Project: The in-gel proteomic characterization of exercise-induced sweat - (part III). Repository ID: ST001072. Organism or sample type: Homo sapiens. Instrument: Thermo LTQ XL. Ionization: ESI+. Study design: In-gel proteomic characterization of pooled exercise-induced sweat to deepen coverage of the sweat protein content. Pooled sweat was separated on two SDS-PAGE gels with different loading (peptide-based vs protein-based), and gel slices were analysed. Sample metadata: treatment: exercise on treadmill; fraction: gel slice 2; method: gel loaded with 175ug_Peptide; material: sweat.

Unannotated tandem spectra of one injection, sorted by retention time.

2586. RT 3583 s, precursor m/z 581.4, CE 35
m/z:
199.2 243.2 271.1 287.3 315.1 331.3 347.2 375.3 469.3 509.3
I:
165 306 192 151 165 706 392 162 999 255

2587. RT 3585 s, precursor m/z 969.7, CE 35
m/z:
621.6 677.6 679.6 719.6 735.5 738.5 794.2 853.8 893.8 969.6
I:
245 389 250 367 291 343 439 245 302 999

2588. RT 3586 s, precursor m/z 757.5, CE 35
m/z:
315.0 331.3 419.3 435.3 463.3 507.1 523.3 645.6 685.5 739.5
I:
346 856 999 502 398 968 682 843 624 747

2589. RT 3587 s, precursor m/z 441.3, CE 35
m/z:
300.4 302.9 315.2 356.7 382.4 385.0 412.7 423.0 424.1 432.4
I:
56 48 999 47 80 53 99 247 133 77

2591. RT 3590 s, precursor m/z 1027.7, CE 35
m/z:
487.4 679.4 737.6 795.7 835.6 853.5 911.8 969.7 970.8 1027.6
I:
182 175 184 390 175 284 290 261 186 999

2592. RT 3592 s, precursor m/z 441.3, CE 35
m/z:
170.9 176.1 217.0 241.2 313.4 315.1 334.9 367.4 413.5 423.1
I:
161 261 97 166 138 999 96 88 161 399

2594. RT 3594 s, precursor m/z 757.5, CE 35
m/z:
271.2 287.2 331.3 391.1 419.4 507.5 523.5 551.7 645.5 685.5
I:
273 360 241 392 449 999 316 421 426 836

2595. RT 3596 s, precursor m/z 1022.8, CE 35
m/z:
367.3 425.1 520.4 571.8 684.5 852.2 866.7 987.9 991.0 1005.2
I:
999 322 327 309 418 649 263 343 478 996

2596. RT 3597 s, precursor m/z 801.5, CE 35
m/z:
271.3 287.2 330.9 421.3 463.3 551.4 567.2 595.5 729.6 782.7
I:
495 493 492 384 858 509 406 618 999 743

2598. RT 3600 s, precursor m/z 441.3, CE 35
m/z:
146.1 168.2 268.3 275.2 301.4 315.2 327.5 342.5 382.3 423.6
I:
72 64 61 69 31 999 35 56 35 211

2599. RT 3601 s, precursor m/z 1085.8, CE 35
m/z:
679.6 737.7 795.6 835.7 893.8 911.9 912.8 951.6 1027.9 1086.0
I:
221 212 207 195 266 194 200 221 444 999

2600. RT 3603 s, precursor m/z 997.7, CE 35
m/z:
631.5 772.9 881.9 894.0 894.8 949.7 951.6 952.7 969.1 997.8
I:
25 47 33 74 119 32 999 372 29 85

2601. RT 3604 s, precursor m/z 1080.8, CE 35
m/z:
639.5 702.6 728.0 751.5 773.3 823.7 831.4 856.6 1062.5 1063.2
I:
744 720 534 403 717 484 654 768 553 999

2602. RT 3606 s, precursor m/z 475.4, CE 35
m/z:
266.9 337.6 371.5 376.3 414.2 418.3 429.8 447.6 457.6 458.4
I:
52 36 59 999 30 47 41 39 84 77

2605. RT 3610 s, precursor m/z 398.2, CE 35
m/z:
244.6 251.4 315.4 340.9 362.1 370.4 379.2 380.2 381.2 383.1
I:
244 326 248 303 276 447 991 593 540 999

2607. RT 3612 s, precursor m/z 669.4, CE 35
m/z:
192.9 326.8 419.2 557.6 563.5 577.3 597.6 649.4 650.7 651.6
I:
239 264 233 215 215 195 291 187 999 659

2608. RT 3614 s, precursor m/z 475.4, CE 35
m/z:
237.1 302.9 365.4 376.2 420.1 429.3 447.2 457.4 458.5 459.2
I:
28 36 20 999 21 38 34 146 22 33

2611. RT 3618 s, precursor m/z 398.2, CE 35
m/z:
213.0 327.3 333.0 337.3 362.3 370.0 379.3 380.5 382.4 383.3
I:
159 183 177 144 141 224 999 496 196 328

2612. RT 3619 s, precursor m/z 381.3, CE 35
m/z:
201.3 269.0 309.2 318.1 323.1 352.9 354.2 361.4 363.2 364.6
I:
150 143 183 130 130 368 190 132 999 126

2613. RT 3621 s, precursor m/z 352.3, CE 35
m/z:
241.3 281.3 310.2 311.3 323.4 324.3 328.1 328.9 334.2 335.3
I:
102 117 105 999 279 129 262 227 635 438

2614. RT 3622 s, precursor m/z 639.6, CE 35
m/z:
323.2 329.3 387.2 392.2 429.5 595.3 596.2 609.1 621.1 622.3
I:
66 70 170 68 61 264 71 77 999 414

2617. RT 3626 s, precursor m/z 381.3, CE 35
m/z:
135.1 239.1 282.9 309.3 317.8 353.0 362.2 363.3 364.4 366.3
I:
95 119 105 239 157 142 122 999 156 124

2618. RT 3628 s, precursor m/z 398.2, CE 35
m/z:
311.2 327.3 338.2 355.0 362.4 369.9 379.2 380.2 381.1 382.8
I:
140 231 175 176 226 489 999 874 362 701

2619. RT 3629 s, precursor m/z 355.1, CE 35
m/z:
267.1 284.3 285.0 308.2 319.3 326.5 327.3 336.2 337.2 339.1
I:
999 26 88 40 27 29 46 111 144 27

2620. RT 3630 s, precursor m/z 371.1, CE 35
m/z:
273.4 325.1 326.3 327.2 335.4 341.5 343.1 352.0 353.2 355.1
I:
55 51 51 94 62 74 156 159 302 999

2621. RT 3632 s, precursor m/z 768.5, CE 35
m/z:
554.0 632.3 656.6 696.2 733.3 740.1 750.4 751.3 752.0 768.8
I:
155 194 161 195 217 166 604 999 208 154

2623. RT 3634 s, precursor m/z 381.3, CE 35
m/z:
268.3 271.1 285.1 352.9 354.0 361.4 362.5 363.3 364.3 365.2
I:
123 130 126 211 163 122 487 999 232 122

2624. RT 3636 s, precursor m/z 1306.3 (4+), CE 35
m/z:
1252.2 1262.2 1268.2 1282.7 1284.8 1287.8 1288.8 1445.6 1471.3 1519.4
I:
339 244 310 307 368 974 999 385 279 456

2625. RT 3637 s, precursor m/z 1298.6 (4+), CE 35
m/z:
1219.0 1243.6 1263.2 1268.9 1280.6 1509.7 1547.4 1581.2 1682.3 1824.8
I:
326 175 204 281 999 222 278 355 433 198

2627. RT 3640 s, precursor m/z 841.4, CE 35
m/z:
484.3 548.2 631.2 779.5 793.5 804.5 806.5 822.6 823.4 824.6
I:
121 128 238 120 158 130 128 328 999 859

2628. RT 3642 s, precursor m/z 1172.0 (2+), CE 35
m/z:
1011.4 1057.1 1068.5 1135.4 1137.5 1154.2 1432.7 1576.6 1633.9 1634.6
I:
140 191 323 192 139 999 242 245 170 222

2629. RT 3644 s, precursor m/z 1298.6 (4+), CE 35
m/z:
1078.6 1228.7 1249.2 1267.2 1280.4 1283.2 1374.0 1622.4 1683.6 1939.0
I:
623 517 494 722 999 485 577 571 503 462

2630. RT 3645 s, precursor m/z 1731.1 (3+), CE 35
m/z:
964.7 1215.1 1461.7 1632.7 1636.0 1650.6 1695.0 1703.1 1770.4 1854.0
I:
306 490 492 478 409 377 305 326 616 999

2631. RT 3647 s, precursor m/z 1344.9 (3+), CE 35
m/z:
1100.0 1277.7 1299.5 1303.9 1310.7 1321.7 1324.3 1326.6 1327.5 1656.0
I:
412 387 396 451 526 791 676 999 585 400

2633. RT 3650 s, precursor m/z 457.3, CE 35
m/z:
330.1 383.3 397.5 411.2 412.9 415.8 429.3 438.5 439.2 440.2
I:
103 120 152 156 140 123 125 99 999 184

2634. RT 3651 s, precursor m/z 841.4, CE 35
m/z:
564.3 631.4 649.3 705.1 727.4 805.8 806.6 822.8 823.5 824.6
I:
100 127 148 107 93 145 91 663 446 999

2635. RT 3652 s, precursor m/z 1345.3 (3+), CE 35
m/z:
1163.0 1313.0 1323.7 1326.5 1327.5 1328.6 1433.9 1519.0 1574.0 1781.0
I:
168 227 230 170 999 249 202 190 170 190

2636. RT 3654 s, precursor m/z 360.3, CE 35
m/z:
261.3 314.1 318.1 318.9 331.4 332.1 333.2 341.5 342.1 343.2
I:
140 259 150 260 158 167 338 158 999 628

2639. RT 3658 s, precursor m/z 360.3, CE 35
m/z:
231.0 312.4 314.4 319.0 332.1 333.2 340.1 341.1 342.2 343.1
I:
178 162 141 308 340 104 101 207 999 409

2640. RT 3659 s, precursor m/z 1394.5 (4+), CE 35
m/z:
1257.0 1343.5 1374.6 1378.8 1446.1 1486.0 1529.0 1565.9 1578.6 1599.6
I:
133 149 511 999 151 234 138 139 165 290

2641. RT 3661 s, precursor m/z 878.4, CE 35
m/z:
551.4 765.4 833.5 842.5 843.4 850.0 850.7 859.6 860.5 861.5
I:
120 344 240 125 239 151 457 245 860 999

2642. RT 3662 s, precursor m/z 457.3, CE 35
m/z:
243.2 371.8 413.2 416.0 429.1 430.1 437.1 438.8 439.4 440.4
I:
186 184 342 200 395 262 284 999 538 343

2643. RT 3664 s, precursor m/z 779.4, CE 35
m/z:
480.3 551.2 647.5 664.5 666.5 744.4 751.3 760.8 761.5 762.5
I:
270 355 204 441 371 316 483 316 748 999

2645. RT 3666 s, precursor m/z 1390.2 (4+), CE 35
m/z:
1201.7 1316.0 1344.1 1437.4 1480.4 1481.0 1506.3 1561.3 1594.4 1632.7
I:
601 685 808 766 626 558 498 563 999 508

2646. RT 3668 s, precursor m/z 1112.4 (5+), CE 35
m/z:
959.0 1053.2 1196.1 1201.7 1220.9 1224.9 1225.5 1253.3 1265.7 1438.0
I:
576 619 626 490 553 785 646 999 421 641

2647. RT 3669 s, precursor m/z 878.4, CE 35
m/z:
761.3 764.6 765.4 779.4 833.5 843.5 850.4 859.8 860.6 861.5
I:
157 130 382 175 207 200 542 321 999 831

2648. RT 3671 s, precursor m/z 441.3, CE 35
m/z:
315.3 326.0 379.3 395.4 397.3 405.4 413.1 422.4 423.1 424.3
I:
570 148 125 336 275 130 421 231 999 257

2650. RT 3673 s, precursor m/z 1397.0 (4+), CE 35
m/z:
967.0 1324.3 1343.4 1453.1 1453.9 1491.3 1571.8 1572.7 1605.0 1643.5
I:
482 394 615 504 760 587 425 439 946 999

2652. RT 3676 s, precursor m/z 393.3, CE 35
m/z:
279.6 281.2 347.1 350.1 352.2 364.8 372.9 374.0 375.1 376.3
I:
113 355 166 124 155 105 123 145 999 309

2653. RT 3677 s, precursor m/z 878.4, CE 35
m/z:
692.3 763.3 765.3 779.5 833.6 843.4 850.6 859.7 860.6 861.6
I:
149 121 511 142 181 154 578 346 883 999

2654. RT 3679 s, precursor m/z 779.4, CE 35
m/z:
480.3 534.3 551.3 664.4 666.3 734.4 744.4 751.5 761.4 762.4
I:
334 214 462 419 309 161 153 318 837 999

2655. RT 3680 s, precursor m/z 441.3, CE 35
m/z:
315.2 328.3 396.1 399.8 412.4 413.3 421.0 422.5 423.2 424.1
I:
582 245 308 337 367 519 251 543 999 535

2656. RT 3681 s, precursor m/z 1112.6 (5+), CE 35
m/z:
953.3 958.9 1053.1 1054.3 1094.6 1095.4 1171.6 1224.9 1281.8 1343.7
I:
373 999 421 328 397 343 398 812 530 335

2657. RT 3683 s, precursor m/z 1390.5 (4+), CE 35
m/z:
1201.7 1372.8 1374.7 1481.2 1523.9 1561.1 1562.0 1594.2 1595.2 1633.4
I:
556 506 545 797 540 633 556 999 485 525

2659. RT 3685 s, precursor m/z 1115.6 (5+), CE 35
m/z:
1056.4 1099.7 1103.1 1103.7 1200.6 1224.9 1228.9 1229.6 1257.3 1343.5
I:
334 994 999 922 392 329 717 340 555 537

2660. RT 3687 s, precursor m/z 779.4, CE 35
m/z:
480.5 551.4 664.4 666.4 734.3 744.5 751.5 760.6 761.4 762.5
I:
322 268 493 553 189 205 287 193 824 999

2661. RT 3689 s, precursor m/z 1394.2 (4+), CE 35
m/z:
1343.3 1344.1 1374.0 1374.8 1378.7 1445.6 1486.0 1523.0 1578.1 1600.0
I:
112 149 197 155 999 195 160 115 144 154

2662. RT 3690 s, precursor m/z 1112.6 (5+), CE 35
m/z:
951.5 1045.5 1052.9 1094.6 1196.3 1202.0 1224.6 1225.5 1281.4 1438.1
I:
544 633 999 833 540 604 877 711 600 586

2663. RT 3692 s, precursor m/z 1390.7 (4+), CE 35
m/z:
1201.5 1315.9 1334.4 1344.1 1372.2 1437.2 1438.0 1480.8 1505.5 1561.4
I:
452 933 530 559 688 662 594 875 600 999

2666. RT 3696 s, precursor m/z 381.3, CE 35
m/z:
258.2 267.0 334.3 335.4 337.3 339.8 352.9 361.1 363.0 364.1
I:
48 49 55 64 75 160 148 94 999 264

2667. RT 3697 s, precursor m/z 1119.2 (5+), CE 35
m/z:
967.3 969.6 1059.2 1098.1 1101.5 1179.9 1233.1 1261.3 1289.8 1344.4
I:
520 550 642 617 678 592 999 522 593 480

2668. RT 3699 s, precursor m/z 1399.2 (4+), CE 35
m/z:
967.3 1352.5 1453.8 1491.3 1534.3 1571.6 1572.6 1605.2 1681.3 1719.7
I:
378 380 413 614 519 411 436 999 576 544

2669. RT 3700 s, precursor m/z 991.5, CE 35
m/z:
878.6 892.3 931.3 944.7 946.6 954.9 963.4 973.0 973.7 974.6
I:
941 246 221 235 417 282 612 988 862 999

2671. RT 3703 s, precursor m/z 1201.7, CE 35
m/z:
1027.7 1141.6 1154.0 1155.3 1165.8 1171.7 1177.5 1183.3 1183.9 1185.0
I:
273 387 171 159 167 342 180 228 999 186

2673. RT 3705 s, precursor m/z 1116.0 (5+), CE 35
m/z:
1055.9 1056.6 1094.9 1097.5 1099.7 1103.2 1175.7 1213.0 1229.1 1343.7
I:
360 318 306 310 643 999 437 489 756 461

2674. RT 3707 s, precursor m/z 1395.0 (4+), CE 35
m/z:
1343.8 1369.8 1374.2 1376.3 1378.0 1378.8 1446.0 1566.4 1600.4 1830.1
I:
187 154 383 210 175 999 146 156 172 180

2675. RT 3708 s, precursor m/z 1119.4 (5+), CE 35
m/z:
1059.3 1081.7 1082.3 1100.6 1101.5 1204.0 1232.9 1290.0 1453.5 1455.1
I:
531 405 470 999 476 890 634 787 632 420

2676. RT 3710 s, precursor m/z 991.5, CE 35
m/z:
878.0 878.7 927.9 944.8 945.8 946.8 963.6 972.8 973.7 974.7
I:
433 331 184 394 224 248 395 999 527 445

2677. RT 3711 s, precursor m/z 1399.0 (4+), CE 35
m/z:
1237.9 1340.9 1351.7 1352.8 1362.6 1378.4 1380.4 1432.6 1453.7 1643.8
I:
314 350 334 326 337 382 652 338 367 999

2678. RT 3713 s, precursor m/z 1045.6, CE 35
m/z:
909.3 985.8 998.7 1001.2 1008.9 1023.5 1024.7 1026.7 1027.6 1028.6
I:
192 170 284 195 160 156 230 999 988 166

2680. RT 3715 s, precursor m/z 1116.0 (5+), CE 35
m/z:
959.2 1069.4 1097.7 1099.5 1102.8 1103.4 1200.1 1229.0 1343.2 1343.9
I:
276 499 437 999 316 710 259 354 268 244

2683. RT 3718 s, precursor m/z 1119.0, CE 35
m/z:
982.8 1010.9 1059.2 1072.5 1074.4 1075.0 1082.8 1099.6 1100.5 1101.5
I:
155 176 158 508 162 160 330 196 999 208

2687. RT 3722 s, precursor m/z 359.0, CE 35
m/z:
269.9 313.0 314.9 317.9 323.0 326.8 330.9 340.9 342.0 358.7
I:
59 41 114 123 56 50 37 999 132 122

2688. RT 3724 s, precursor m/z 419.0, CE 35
m/z:
324.9 373.0 375.0 377.9 382.8 398.8 400.9 401.9 403.1 418.7
I:
63 40 71 63 79 54 999 57 104 103

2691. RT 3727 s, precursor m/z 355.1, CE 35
m/z:
199.0 243.1 267.1 284.9 311.0 312.1 314.0 319.1 336.9 337.9
I:
35 182 999 168 65 48 68 72 661 104

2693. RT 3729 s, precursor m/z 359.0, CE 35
m/z:
269.1 304.8 314.8 317.9 323.0 330.7 339.0 340.9 342.0 358.8
I:
33 40 41 106 43 51 74 999 93 108

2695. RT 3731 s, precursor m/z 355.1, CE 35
m/z:
243.1 267.0 284.8 313.2 318.9 327.6 336.9 337.7 338.9 354.9
I:
76 999 112 44 50 44 794 100 44 63

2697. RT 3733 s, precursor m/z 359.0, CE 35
m/z:
269.0 314.6 317.7 323.9 327.1 330.9 338.9 340.9 341.9 358.7
I:
23 73 105 42 26 24 43 999 102 141

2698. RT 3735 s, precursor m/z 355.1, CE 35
m/z:
243.1 267.1 284.8 310.5 314.0 318.8 336.8 337.7 339.0 354.8
I:
91 999 135 41 90 68 722 57 46 93

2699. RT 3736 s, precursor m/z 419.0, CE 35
m/z:
324.9 374.9 377.9 380.5 383.0 399.1 400.9 401.9 403.0 418.8
I:
36 38 57 33 40 52 999 68 134 102

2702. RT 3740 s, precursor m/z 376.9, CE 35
m/z:
280.9 298.9 332.8 335.9 340.7 348.9 356.9 358.8 359.8 376.8
I:
200 69 31 67 104 28 44 999 60 143

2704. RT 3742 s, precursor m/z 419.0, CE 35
m/z:
378.0 380.8 382.1 382.9 383.8 400.3 401.0 401.9 403.0 418.8
I:
83 43 63 126 81 227 999 94 149 80

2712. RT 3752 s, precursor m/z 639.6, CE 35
m/z:
311.3 545.8 592.8 602.8 603.7 618.9 620.4 621.1 621.8 639.4
I:
196 146 171 278 380 180 725 772 999 198

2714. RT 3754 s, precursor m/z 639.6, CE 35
m/z:
545.9 592.7 593.7 600.9 602.9 603.7 620.3 620.9 621.8 639.7
I:
138 272 184 135 226 230 298 937 999 170

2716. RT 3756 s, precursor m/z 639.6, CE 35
m/z:
580.8 593.7 600.9 602.8 603.7 620.1 620.9 621.8 639.3 639.9
I:
126 215 127 280 262 113 999 987 144 123

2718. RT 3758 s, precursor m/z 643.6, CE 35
m/z:
596.7 597.8 606.0 606.9 607.8 614.7 615.7 624.0 624.8 625.7
I:
202 167 132 204 214 103 138 264 999 624

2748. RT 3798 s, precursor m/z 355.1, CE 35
m/z:
267.0 285.0 310.8 318.9 326.9 336.7 337.9 339.1 354.9
I:
999 101 29 50 29 656 67 47 75

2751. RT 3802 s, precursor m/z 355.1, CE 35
m/z:
267.1 269.0 284.9 310.8 326.7 328.0 336.8 337.9 339.0 354.8
I:
999 45 115 49 37 32 663 55 33 117

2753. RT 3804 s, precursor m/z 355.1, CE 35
m/z:
267.1 285.0 311.0 318.9 326.9 336.2 336.8 337.9 339.0 354.8
I:
999 128 29 22 35 22 641 84 32 65

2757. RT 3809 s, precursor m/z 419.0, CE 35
m/z:
374.8 375.9 383.0 390.7 398.6 399.8 400.9 401.8 403.0 418.8
I:
28 35 51 41 36 42 999 94 100 194

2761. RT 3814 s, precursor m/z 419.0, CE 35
m/z:
324.9 330.0 374.9 377.7 382.8 390.9 400.9 401.7 403.0 418.7
I:
39 22 25 37 48 23 999 122 76 101

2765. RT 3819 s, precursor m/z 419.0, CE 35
m/z:
374.8 377.8 382.9 386.9 390.8 398.8 400.8 401.8 403.0 418.6
I:
41 39 47 37 40 34 999 147 111 105
